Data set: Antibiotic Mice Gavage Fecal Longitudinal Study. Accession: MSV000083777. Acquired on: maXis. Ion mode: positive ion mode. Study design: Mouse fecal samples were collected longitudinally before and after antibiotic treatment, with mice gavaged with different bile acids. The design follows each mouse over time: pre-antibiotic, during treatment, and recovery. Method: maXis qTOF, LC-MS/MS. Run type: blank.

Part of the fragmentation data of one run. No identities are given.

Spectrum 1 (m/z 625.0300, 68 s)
'623.0322': 282
'622.0272': 999
'540.0092': 200
'477.9897': 82
'475.9926': 44
'393.9682': 56

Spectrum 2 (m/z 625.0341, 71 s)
'623.0347': 278
'622.0324': 999
'540.0100': 171
'477.9925': 43
'415.9725': 42
'393.9722': 49

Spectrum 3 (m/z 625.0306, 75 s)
'623.0338': 256
'622.0297': 999
'558.0103': 43
'541.0079': 41
'540.0076': 125
'477.9883': 42

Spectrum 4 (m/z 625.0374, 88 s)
'623.0338': 303
'622.0293': 999
'558.0239': 46
'540.0069': 175
'477.9862': 75
'475.9957': 57

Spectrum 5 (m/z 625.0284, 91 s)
'623.0324': 253
'622.0298': 999
'558.0168': 51
'540.0076': 129
'477.9880': 49

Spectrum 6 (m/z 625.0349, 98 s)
'623.0317': 278
'622.0291': 999
'558.0172': 56
'540.0060': 158
'477.9915': 52

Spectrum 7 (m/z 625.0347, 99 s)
'623.0336': 286
'622.0281': 999
'558.0198': 50
'540.0048': 122
'477.9906': 65
'393.9672': 41

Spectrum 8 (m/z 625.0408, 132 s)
'623.0318': 270
'622.0286': 999
'541.0057': 41
'540.0068': 156
'477.9842': 40

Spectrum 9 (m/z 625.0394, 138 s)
'623.0312': 246
'622.0276': 999
'540.0100': 154
'477.9896': 64

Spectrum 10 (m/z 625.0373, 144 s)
'623.0339': 255
'622.0298': 999
'558.0106': 48
'540.0081': 145
'477.9902': 62

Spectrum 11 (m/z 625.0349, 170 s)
'623.0345': 327
'622.0290': 999
'558.0212': 45
'540.0073': 159
'477.9974': 70

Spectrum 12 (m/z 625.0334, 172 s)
'623.0330': 335
'622.0306': 999
'558.0150': 41
'540.0081': 153
'477.9886': 54

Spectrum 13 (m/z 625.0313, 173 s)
'623.0339': 299
'622.0303': 999
'558.0199': 66
'540.0034': 168
'477.9905': 57
'475.9926': 44
'455.9935': 40
'393.9694': 59

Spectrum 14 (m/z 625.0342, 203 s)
'623.0328': 280
'622.0290': 999
'540.0051': 106
'477.9893': 52
'455.9853': 47

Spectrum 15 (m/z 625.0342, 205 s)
'623.0322': 316
'622.0300': 999
'540.0049': 140
'477.9952': 53
'455.9813': 41
'393.9702': 53

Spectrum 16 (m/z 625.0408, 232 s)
'623.0267': 231
'622.0274': 999
'558.0165': 49
'540.0120': 141
'415.9725': 43

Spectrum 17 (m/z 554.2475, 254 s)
'554.2484': 999
'538.2194': 74
'537.2371': 55
'536.2285': 194
'521.5208': 58
'333.1909': 73
'223.0629': 75
'211.0402': 62
'145.0649': 58
'99.0638': 62

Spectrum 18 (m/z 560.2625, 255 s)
'560.2593': 999
'553.7549': 44
'541.2382': 46
'474.6658': 52
'411.0796': 39

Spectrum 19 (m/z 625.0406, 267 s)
'623.0336': 280
'622.0320': 999
'558.0176': 69
'540.0087': 189
'477.9883': 40
'475.9886': 52

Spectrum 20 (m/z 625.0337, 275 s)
'623.0284': 227
'622.0286': 999
'558.0172': 63
'540.0048': 153
'477.9914': 44
'475.9903': 45

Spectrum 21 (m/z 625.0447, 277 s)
'623.0305': 254
'622.0262': 999
'540.0063': 112
'477.9906': 53

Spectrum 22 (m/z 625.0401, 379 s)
'623.0339': 321
'622.0294': 999
'558.0162': 52
'541.0078': 51
'540.0073': 139
'477.9790': 61
'455.9897': 40
'393.9682': 54

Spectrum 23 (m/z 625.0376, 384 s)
'623.0350': 310
'622.0293': 999
'558.0200': 54
'540.0049': 150
'477.9925': 73

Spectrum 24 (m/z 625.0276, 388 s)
'623.0339': 303
'622.0286': 999
'558.0146': 54
'540.0048': 127
'477.9940': 60

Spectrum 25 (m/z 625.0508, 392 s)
'623.0330': 269
'622.0302': 999
'558.0142': 43
'540.0059': 132
'477.9887': 61

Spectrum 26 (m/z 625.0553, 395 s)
'623.0349': 252
'622.0273': 999
'558.0212': 43
'540.0051': 149
'477.9945': 55

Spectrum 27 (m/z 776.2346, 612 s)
'445.1240': 137
'429.0962': 246
'373.0801': 150
'371.0997': 397
'360.0302': 166
'359.0277': 558
'357.0652': 235
'356.0688': 295
'355.0680': 999
'300.0645': 229
'299.0641': 567
'285.0082': 217
'225.0413': 280
'223.0643': 517

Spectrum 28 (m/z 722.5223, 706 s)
'685.4343': 999
'663.4555': 87
'607.3866': 107
'552.3291': 64
'551.3188': 216
'496.2634': 105
'495.2708': 109
'439.2185': 58
'401.1189': 54
'350.2047': 58
'266.8491': 66
'254.8198': 68
'216.1065': 49
